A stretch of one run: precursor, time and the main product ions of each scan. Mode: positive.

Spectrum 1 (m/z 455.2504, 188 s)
m/z (Th)	height
69.0705	89
86.0970	1000
170.8676	45
211.0719	98
279.1334	105

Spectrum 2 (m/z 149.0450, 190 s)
m/z (Th)	height
65.0393	213
73.0476	550
75.0267	295
81.0701	146
91.0582	1000
93.0370	523
115.9707	162
121.0287	516
121.0393	121
149.0451	333

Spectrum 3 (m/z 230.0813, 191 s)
m/z (Th)	height
129.0702	94
156.0809	1000
184.0758	580
212.0707	312

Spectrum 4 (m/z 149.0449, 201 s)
m/z (Th)	height
65.0393	300
73.0475	403
75.0267	316
91.0580	914
91.1145	108
93.0368	445
93.0705	179
121.0286	1000
121.0381	191
149.0442	568

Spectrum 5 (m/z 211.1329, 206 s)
m/z (Th)	height
69.0705	88
70.0658	201
71.0497	156
86.0970	259
95.0860	90
98.0605	93
111.0444	207
123.0806	1000
125.0963	188
127.0755	57
138.1276	51
141.0906	44
151.1118	170
153.0909	818
165.1274	95
193.1221	82
193.1581	95
211.1296	618

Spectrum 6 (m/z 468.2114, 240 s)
m/z (Th)	height
86.0966	70
138.0521	232
162.0309	60
212.0678	153
251.1364	67
258.0722	288
371.1580	586
440.2112	61
468.2090	1000

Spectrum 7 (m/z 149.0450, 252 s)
m/z (Th)	height
65.0392	280
73.0474	345
75.0271	208
91.0579	1000
93.0377	229
93.0704	170
121.0284	859
121.0391	232
147.1199	124
149.0449	509

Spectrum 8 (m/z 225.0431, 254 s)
m/z (Th)	height
69.6400	44
87.9587	41
101.9469	42
138.4845	40
186.7457	43
225.0422	1000

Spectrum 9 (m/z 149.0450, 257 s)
m/z (Th)	height
61.0601	92
65.0392	240
73.0473	333
75.0267	239
91.0579	1000
93.0373	487
93.0698	119
121.0289	559
121.0373	102
139.8610	108
149.0448	412

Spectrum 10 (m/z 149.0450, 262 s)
m/z (Th)	height
65.0391	109
73.0474	372
73.0918	137
75.0269	236
91.0581	1000
93.0369	412
121.0287	628
121.0386	155
121.1019	196
149.0450	477

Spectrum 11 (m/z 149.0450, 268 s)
m/z (Th)	height
65.0390	268
73.0474	371
75.0268	420
91.0579	1000
93.0369	652
100.0722	142
111.0450	193
121.0289	687
149.0447	668

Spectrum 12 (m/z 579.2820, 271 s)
m/z (Th)	height
70.0658	1000
72.0812	240
118.8890	55
183.1279	57
202.2277	58
218.7903	457
218.8154	122
263.1401	414
303.3430	76
332.0047	59

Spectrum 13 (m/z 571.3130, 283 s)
m/z (Th)	height
70.0658	1000
103.8950	60
114.0542	112
182.1172	273
263.1391	442
367.9623	60
401.1735	58

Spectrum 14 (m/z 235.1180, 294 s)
m/z (Th)	height
151.0244	107
153.0034	93
155.0190	469
156.9984	135
169.0347	850
171.0140	1000
172.9933	86
179.0551	73
181.0351	49
183.0504	265
185.0292	65
197.0661	866
199.0453	480
207.0855	65
211.0826	53
225.0972	758
227.0765	285

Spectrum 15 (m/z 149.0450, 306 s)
m/z (Th)	height
65.0394	171
73.0474	329
75.0268	203
91.0580	1000
93.0370	507
111.0445	130
121.0289	885
146.1039	132
149.0452	506

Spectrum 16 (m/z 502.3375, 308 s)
m/z (Th)	height
57.0707	116
64.0622	46
74.0971	1000
185.9036	44
224.0228	128
290.9384	47
386.2265	49
435.9908	43

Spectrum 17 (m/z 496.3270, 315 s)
m/z (Th)	height
57.0706	81
74.0970	1000
280.7071	53
303.3210	53
318.2380	62
341.6847	59

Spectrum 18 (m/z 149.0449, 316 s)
m/z (Th)	height
51.9897	98
65.0390	178
72.0116	113
73.0473	319
75.0269	253
91.0579	1000
93.0369	338
121.0285	644
121.0385	152
149.0452	442

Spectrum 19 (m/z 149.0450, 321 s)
m/z (Th)	height
65.0391	248
73.0474	245
75.0266	255
91.0578	1000
93.0371	392
121.0285	504
149.0447	330

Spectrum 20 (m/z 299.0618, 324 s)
m/z (Th)	height
91.0578	312
146.1887	134
211.1497	203
219.9549	1000
268.9958	291
285.0279	790
299.0613	879

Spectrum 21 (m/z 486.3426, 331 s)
m/z (Th)	height
57.0706	116
74.0970	1000

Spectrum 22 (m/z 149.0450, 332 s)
m/z (Th)	height
65.0394	212
73.0474	426
75.0271	372
91.0581	1000
93.0369	520
93.0706	164
121.0291	622
121.0392	154
121.0647	179
149.0450	486

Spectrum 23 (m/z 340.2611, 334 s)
m/z (Th)	height
57.0706	130
74.0970	1000
82.0527	41
98.9847	461
223.2192	152
277.8598	49

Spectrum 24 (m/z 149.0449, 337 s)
m/z (Th)	height
65.0393	232
73.0473	380
75.0267	269
91.0580	1000
93.0372	336
96.0597	127
121.0286	719
121.0393	255
149.0446	543

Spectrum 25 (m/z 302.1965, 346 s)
m/z (Th)	height
155.0190	78
167.0553	58
169.0346	348
171.0143	238
179.0555	49
181.0705	81
183.0493	120
195.0868	120
197.0660	534
199.0451	292
207.0864	74
209.1017	164
211.0812	49
223.1178	380
225.0971	713
227.0765	181
235.1186	65
237.1334	253
251.1493	632
253.1284	409
261.1695	50
279.1805	1000

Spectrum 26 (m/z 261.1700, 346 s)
m/z (Th)	height
151.0241	143
153.0034	72
155.0190	204
156.9984	63
167.0554	181
169.0347	918
171.0139	656
172.9932	49
179.0554	96
181.0710	142
183.0505	192
185.0294	52
195.0868	288
197.0660	1000
199.0452	479
205.1071	44
207.0866	93
209.1024	232
211.0815	54
223.1180	491
225.0972	914
227.0765	289
235.1178	59
237.1336	235
251.1492	673
253.1284	393

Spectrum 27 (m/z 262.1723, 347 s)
m/z (Th)	height
152.0248	96
155.0194	167
156.0188	172
167.0556	93
168.0555	144
169.0348	644
170.0347	710
171.0141	476
172.0137	547
182.0717	129
183.0495	127
184.0505	137
195.0869	155
196.0877	287
197.0659	454
198.0668	950
199.0452	277
200.0456	474
210.1037	259
223.1182	146
224.1196	573
225.0972	325
226.0984	1000
227.0769	125
228.0770	292
238.1355	288
252.1511	885
254.1301	479

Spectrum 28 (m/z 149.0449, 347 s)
m/z (Th)	height
54.0733	107
73.0478	240
75.0266	233
86.0090	116
91.0578	1000
93.0370	332
93.0706	141
107.8564	118
121.0291	698
121.0379	196
149.0448	422

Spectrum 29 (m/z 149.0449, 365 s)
m/z (Th)	height
65.0392	460
73.0475	418
91.0580	833
93.0372	507
121.0287	1000
121.0388	267
149.0447	335

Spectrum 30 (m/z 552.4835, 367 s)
m/z (Th)	height
57.0705	112
74.0971	1000
299.0278	53
495.8540	54

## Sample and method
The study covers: Botrytis cinerea, Bacillus subtilis
Mass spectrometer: Q Exactive HF
This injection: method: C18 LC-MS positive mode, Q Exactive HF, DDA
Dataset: Botrytis-Bacillus - Interaction
